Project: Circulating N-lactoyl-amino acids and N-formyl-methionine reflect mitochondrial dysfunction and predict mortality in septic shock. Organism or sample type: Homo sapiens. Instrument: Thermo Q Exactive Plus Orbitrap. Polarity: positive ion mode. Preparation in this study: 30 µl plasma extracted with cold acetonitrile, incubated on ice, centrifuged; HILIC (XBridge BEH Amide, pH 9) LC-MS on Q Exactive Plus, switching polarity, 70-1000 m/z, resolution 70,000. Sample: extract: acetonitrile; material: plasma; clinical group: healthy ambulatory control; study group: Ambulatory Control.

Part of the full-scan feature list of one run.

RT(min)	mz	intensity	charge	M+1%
2.99	188.054	3.8e4	-	-
2.99	315.134	3.7e4	-	-
3.01	305.085	6.3e5	1	12
3.01	308.085	3.3e5	1	13
3.01	321.059	2.9e5	1	12
3.01	154.061	2.3e5	1	7
3.01	324.059	2.1e5	1	16
3.01	283.103	1.9e5	1	13
3.01	341.157	1.9e5	1	13
3.01	286.103	1.5e5	-	-
3.01	245.186	1.3e5	-	-
3.01	185.092	1.1e5	-	-
3.01	581.239	1.1e5	-	-
3.01	359.124	9.5e4	-	-
3.01	582.244	6.7e4	-	-
3.01	293.147	3.8e4	-	-
3.01	415.303	3.6e4	-	-
3.01	512.189	3.5e4	-	-
3.01	288.087	3.5e4	-	-
3.01	306.044	3.4e4	-	-
3.01	375.098	3.2e4	-	-
3.01	585.262	3.2e4	-	-
3.03	151.061	4.7e5	1	7
3.03	136.062	2.6e5	-	-
3.03	404.148	3.9e4	-	-
3.03	202.180	3.4e4	-	-
3.06	174.998	2.0e5	-	-
3.06	125.071	1.6e5	-	-
3.06	145.076	9.0e4	-	-
3.06	101.071	5.6e4	-	-
3.06	190.971	4.4e4	-	-
3.08	114.091	4.6e5	-	-
3.08	269.126	3.6e5	1	17
3.08	285.100	1.5e5	-	-
3.08	104.992	1.4e5	-	-
3.08	181.061	6.6e4	-	-
3.08	155.081	5.1e4	-	-
3.08	225.033	4.1e4	-	-
3.08	183.088	4.0e4	-	-
3.08	665.244	3.6e4	-	-
3.10	305.197	8.1e5	1	15
3.10	138.049	7.6e5	-	-
3.10	235.108	4.0e5	1	12
3.10	174.102	2.6e5	1	11
3.10	181.009	1.9e5	-	-
3.10	200.054	1.5e5	-	-
3.10	146.060	1.2e5	-	-
3.10	160.025	6.4e4	-	-
3.10	441.124	5.2e4	-	-
3.10	110.071	4.3e4	-	-
3.10	308.184	4.0e4	-	-
3.10	286.185	3.8e4	-	-
3.10	281.988	3.5e4	-	-
3.12	295.066	6.3e5	-	-
3.12	218.081	7.0e4	-	-
3.12	126.066	4.0e4	-	-
3.14	180.065	4.2e5	1	9
3.14	80.948	2.5e5	-	-
3.14	267.008	6.7e4	-	-
3.16	281.113	7.7e5	1	14
3.16	138.043	5.6e5	-	-
3.16	105.034	4.9e5	-	-
3.16	257.113	4.7e5	-	-
3.16	273.084	4.5e5	-	-
3.16	490.207	3.1e5	-	-
3.16	190.050	2.5e5	-	-
3.16	138.055	2.3e5	-	-
3.16	146.060	1.9e5	-	-
3.16	325.017	1.8e5	-	-
3.16	195.099	1.8e5	-	-
3.16	481.067	1.4e5	-	-
3.16	248.141	1.4e5	-	-
3.16	396.162	1.3e5	-	-
3.16	130.065	1.0e5	-	-
3.16	186.076	1.0e5	-	-
3.16	120.044	9.4e4	-	-
3.16	289.040	8.0e4	-	-
3.16	195.076	6.4e4	-	-
3.16	223.096	6.1e4	-	-
3.16	220.108	6.0e4	-	-
3.16	206.045	5.6e4	-	-
3.16	221.092	5.3e4	-	-
3.16	408.179	3.8e4	-	-
3.16	170.060	3.8e4	-	-
3.16	294.957	3.7e4	-	-
3.16	243.134	3.7e4	-	-
3.18	245.076	6.8e5	-	-
3.18	360.202	3.0e5	-	-
3.18	118.065	2.4e5	-	-
3.18	267.058	2.3e5	-	-
3.18	184.064	1.8e5	-	-
3.18	251.101	1.4e5	-	-
3.18	98.919	8.2e4	-	-
3.18	144.081	7.8e4	-	-
3.18	478.196	6.3e4	-	-
3.20	394.172	2.9e5	-	-
3.20	274.201	2.2e5	-	-
3.20	86.071	2.2e5	-	-
3.20	158.117	1.8e5	-	-
3.20	96.922	1.8e5	-	-
